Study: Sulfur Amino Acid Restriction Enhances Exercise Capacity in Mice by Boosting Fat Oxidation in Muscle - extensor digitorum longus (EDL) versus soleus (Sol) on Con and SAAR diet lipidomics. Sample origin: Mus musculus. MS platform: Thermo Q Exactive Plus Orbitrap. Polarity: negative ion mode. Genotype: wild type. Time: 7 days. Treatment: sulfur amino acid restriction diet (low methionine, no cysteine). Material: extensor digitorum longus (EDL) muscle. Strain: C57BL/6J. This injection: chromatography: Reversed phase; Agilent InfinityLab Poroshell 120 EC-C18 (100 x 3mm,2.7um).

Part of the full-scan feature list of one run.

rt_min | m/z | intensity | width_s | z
15.03 | 777.697 | 1.1e5 | 28 | -
15.03 | 241.181 | 1.1e5 | 32 | -
15.03 | 541.520 | 9.2e4 | 25 | -
15.03 | 213.186 | 8.3e4 | 15 | -
15.05 | 830.635 | 8.1e5 | 11 | 1
15.05 | 783.559 | 5.8e5 | 11 | 1
15.05 | 695.505 | 5.6e5 | 11 | 1
15.05 | 823.623 | 5.4e5 | 43 | -
15.05 | 848.498 | 4.1e5 | 11 | 1
15.05 | 535.521 | 3.7e5 | 10 | 1
15.05 | 806.590 | 3.6e5 | 10 | 1
15.05 | 713.290 | 3.2e5 | 11 | -
15.05 | 649.514 | 2.8e5 | 8 | 1
15.05 | 730.539 | 2.0e5 | 11 | 1
15.05 | 580.396 | 1.4e5 | 40 | -
15.05 | 596.004 | 1.2e5 | 8 | -
15.05 | 889.518 | 1.1e5 | 18 | -
15.05 | 529.426 | 9.9e4 | 6 | -
15.05 | 914.327 | 8.6e4 | 11 | -
15.08 | 671.490 | 5.2e5 | 10 | 1
15.08 | 902.610 | 2.7e5 | 10 | 1
15.08 | 581.527 | 2.7e5 | 10 | -
15.08 | 818.307 | 2.5e5 | 13 | -
15.08 | 770.616 | 2.2e5 | 10 | 1
15.08 | 952.627 | 2.1e5 | 11 | 1
15.08 | 697.588 | 1.9e5 | 14 | -
15.08 | 898.557 | 1.9e5 | 10 | 1
15.08 | 298.943 | 1.5e5 | 10 | -
15.08 | 620.523 | 1.5e5 | 10 | -
15.08 | 747.542 | 1.5e5 | 17 | -
15.10 | 586.497 | 6.9e5 | 10 | 1
15.10 | 835.299 | 4.6e5 | 13 | 1
15.10 | 703.661 | 4.2e5 | 15 | 1
15.10 | 550.521 | 3.5e5 | 10 | 1
15.10 | 875.516 | 1.8e5 | 21 | 1
15.10 | 786.544 | 1.4e5 | 11 | -
15.12 | 782.532 | 7.9e5 | 10 | 1
15.12 | 808.279 | 5.6e5 | 13 | 1
15.12 | 623.490 | 4.9e5 | 15 | 1
15.12 | 673.505 | 3.2e5 | 20 | -
15.12 | 507.478 | 1.4e5 | 40 | -
15.12 | 956.557 | 1.4e5 | 11 | -
15.12 | 840.577 | 1.1e5 | 13 | -
15.12 | 207.139 | 9.5e4 | 57 | -
15.15 | 762.544 | 7.3e5 | 8 | 1
15.15 | 858.625 | 4.8e5 | 10 | 1
15.15 | 976.624 | 2.6e5 | 11 | 1
15.15 | 850.507 | 1.6e5 | 15 | 1
15.15 | 467.410 | 1.2e5 | 31 | -
15.15 | 758.489 | 1.2e5 | 7 | -
15.15 | 505.405 | 9.9e4 | 26 | -
15.17 | 626.338 | 8.3e5 | 10 | 1
15.17 | 843.659 | 7.0e5 | 14 | 1
15.17 | 493.250 | 3.6e5 | 10 | 1
15.17 | 882.622 | 3.0e5 | 11 | 1
15.17 | 700.621 | 2.6e5 | 17 | -
15.17 | 645.345 | 2.3e5 | 10 | 1
15.17 | 563.771 | 1.9e5 | 10 | -
15.17 | 677.334 | 1.3e5 | 8 | -
15.17 | 719.617 | 1.3e5 | 14 | -
15.17 | 703.021 | 9.0e4 | 13 | -
15.19 | 878.626 | 4.8e5 | 13 | 1
15.19 | 493.266 | 2.8e5 | 11 | -
15.19 | 509.457 | 2.5e5 | 32 | 1
15.19 | 852.612 | 1.6e5 | 13 | -
15.19 | 780.513 | 1.5e5 | 8 | 1
15.19 | 631.604 | 1.4e5 | 22 | -
15.19 | 870.579 | 1.4e5 | 8 | -
15.19 | 828.614 | 1.3e5 | 13 | -
15.19 | 669.597 | 1.2e5 | 8 | -
15.21 | 561.453 | 8.4e5 | 10 | 1
15.21 | 832.608 | 2.8e5 | 11 | -
15.21 | 904.581 | 2.3e5 | 8 | 1
15.21 | 850.557 | 2.2e5 | 10 | -
15.21 | 696.613 | 2.0e5 | 10 | -
15.21 | 627.132 | 1.9e5 | 10 | -
15.21 | 723.544 | 1.7e5 | 18 | -
15.21 | 629.130 | 1.4e5 | 7 | -
15.21 | 820.658 | 1.2e5 | 11 | -
15.21 | 617.457 | 1.2e5 | 8 | -
15.21 | 931.598 | 1.1e5 | 7 | -
15.24 | 849.597 | 5.6e5 | 10 | 1
15.24 | 683.195 | 5.0e5 | 10 | 1
15.24 | 920.638 | 3.4e5 | 11 | -
15.24 | 842.569 | 2.6e5 | 8 | -
15.24 | 772.585 | 1.6e5 | 13 | -
15.24 | 784.504 | 1.3e5 | 11 | 1
15.24 | 789.537 | 1.2e5 | 13 | -
15.24 | 291.160 | 9.8e4 | 8 | -
15.26 | 718.540 | 8.3e5 | 8 | 1
15.26 | 808.547 | 7.8e5 | 10 | 1
15.26 | 951.676 | 2.7e5 | 8 | 1
15.26 | 449.361 | 2.2e5 | 8 | -
15.26 | 677.646 | 2.0e5 | 11 | 1
15.26 | 605.588 | 2.0e5 | 18 | 1
15.26 | 790.595 | 1.6e5 | 7 | -
15.26 | 854.628 | 1.3e5 | 22 | -
15.26 | 734.570 | 9.8e4 | 42 | -
15.26 | 223.134 | 9.0e4 | 47 | -
15.26 | 606.461 | 8.8e4 | 13 | -
15.28 | 886.558 | 5.9e5 | 10 | 1
15.28 | 814.641 | 3.6e5 | 11 | 1
15.28 | 856.652 | 1.1e5 | 7 | -
15.28 | 523.509 | 1.0e5 | 33 | -
15.28 | 671.585 | 9.7e4 | 17 | -
15.28 | 993.789 | 9.3e4 | 10 | -
15.28 | 717.677 | 8.9e4 | 15 | -
15.28 | 867.549 | 8.6e4 | 10 | -
15.31 | 729.615 | 3.5e5 | 13 | -
15.31 | 636.558 | 3.2e5 | 17 | 1
15.31 | 814.600 | 2.7e5 | 11 | -
15.31 | 393.374 | 1.4e5 | 21 | -
15.31 | 798.605 | 1.3e5 | 8 | -
15.31 | 773.833 | 1.3e5 | 10 | -
15.31 | 817.617 | 9.5e4 | 6 | -
15.31 | 369.301 | 8.6e4 | 14 | -
15.31 | 813.709 | 8.6e4 | 10 | -
15.33 | 896.638 | 8.2e5 | 11 | 1
15.33 | 837.541 | 6.0e5 | 11 | 1
15.33 | 745.609 | 5.2e5 | 11 | -
15.33 | 437.436 | 4.8e5 | 49 | 1
15.33 | 938.550 | 4.0e5 | 14 | 1
15.33 | 775.238 | 3.6e5 | 11 | 1
15.33 | 733.708 | 2.5e5 | 10 | 1
15.33 | 725.641 | 2.1e5 | 10 | -
15.33 | 835.502 | 2.0e5 | 11 | -
15.33 | 605.457 | 1.8e5 | 17 | -
15.33 | 874.471 | 1.4e5 | 7 | -
15.33 | 791.635 | 1.3e5 | 15 | -
15.33 | 519.348 | 8.7e4 | 25 | -
15.35 | 780.554 | 7.2e5 | 10 | 1
15.35 | 831.660 | 5.0e5 | 11 | 1
15.35 | 773.871 | 3.6e5 | 8 | 1
15.35 | 977.730 | 3.4e5 | 14 | 1
15.35 | 634.542 | 3.2e5 | 8 | -
15.35 | 756.556 | 3.0e5 | 10 | 1
15.35 | 882.668 | 2.0e5 | 11 | -
15.35 | 608.453 | 1.8e5 | 10 | -
15.35 | 696.638 | 1.5e5 | 11 | -
15.35 | 761.702 | 1.5e5 | 45 | -
15.35 | 983.876 | 1.3e5 | 17 | -
15.35 | 758.972 | 1.2e5 | 10 | -
15.35 | 872.518 | 1.2e5 | 6 | -
15.35 | 996.790 | 1.1e5 | 20 | -
15.35 | 625.461 | 1.1e5 | 7 | -
15.35 | 761.942 | 1.1e5 | 8 | -
15.35 | 956.849 | 1.1e5 | 11 | -
15.35 | 855.552 | 9.4e4 | 10 | -
15.35 | 629.573 | 9.3e4 | 7 | -
15.35 | 796.704 | 8.9e4 | 7 | -
15.38 | 832.503 | 5.8e5 | 14 | 1
15.38 | 889.702 | 2.6e5 | 10 | 1
15.38 | 791.712 | 1.5e5 | 17 | -
15.38 | 581.435 | 1.4e5 | 11 | -
15.38 | 722.302 | 9.7e4 | 7 | -
15.38 | 939.848 | 9.6e4 | 10 | -
15.38 | 615.558 | 9.1e4 | 10 | -
15.38 | 329.161 | 8.7e4 | 46 | -
15.40 | 749.559 | 8.2e5 | 31 | -
15.40 | 771.521 | 7.3e5 | 10 | 1
15.40 | 679.637 | 7.0e5 | 11 | 1
15.40 | 647.635 | 3.8e5 | 8 | 1
15.40 | 682.610 | 1.6e5 | 6 | -
15.40 | 860.525 | 1.2e5 | 14 | -
15.40 | 667.598 | 1.0e5 | 17 | -
15.40 | 288.995 | 9.5e4 | 21 | -
15.40 | 303.233 | 8.7e4 | 15 | -
15.42 | 832.548 | 5.7e5 | 11 | 1
15.42 | 677.435 | 4.5e5 | 10 | 1
15.42 | 857.676 | 4.2e5 | 28 | -
15.42 | 808.504 | 1.1e5 | 10 | -
15.45 | 826.557 | 3.8e5 | 10 | 1
15.45 | 748.523 | 2.3e5 | 13 | -
15.45 | 731.693 | 1.3e5 | 14 | -
15.45 | 914.544 | 1.1e5 | 11 | -
15.47 | 599.490 | 4.6e5 | 11 | -
15.47 | 624.075 | 3.6e5 | 11 | 1
15.47 | 920.638 | 3.2e5 | 13 | 1
15.47 | 747.518 | 2.7e5 | 14 | -
15.47 | 668.548 | 2.5e5 | 10 | 1
15.47 | 682.563 | 1.7e5 | 7 | -
15.47 | 643.498 | 1.5e5 | 7 | -
15.47 | 682.601 | 1.4e5 | 10 | -
15.47 | 647.574 | 9.5e4 | 10 | -
15.47 | 777.733 | 9.0e4 | 10 | -
15.49 | 529.426 | 7.9e5 | 10 | 1
15.49 | 704.551 | 7.4e5 | 11 | 1
15.49 | 624.047 | 6.4e5 | 8 | -
15.49 | 653.527 | 6.3e5 | 15 | 1
15.49 | 706.561 | 4.9e5 | 11 | 1
15.49 | 654.569 | 4.4e5 | 10 | 1
15.49 | 650.554 | 4.4e5 | 10 | 1
15.49 | 876.713 | 4.3e5 | 10 | 1
15.49 | 890.729 | 3.1e5 | 14 | 1
15.49 | 686.571 | 3.1e5 | 18 | 1
15.49 | 830.693 | 2.9e5 | 15 | 1
15.49 | 862.696 | 2.6e5 | 8 | 1
15.49 | 904.743 | 2.5e5 | 14 | -
15.49 | 609.559 | 2.4e5 | 14 | -
15.49 | 696.486 | 2.1e5 | 15 | -
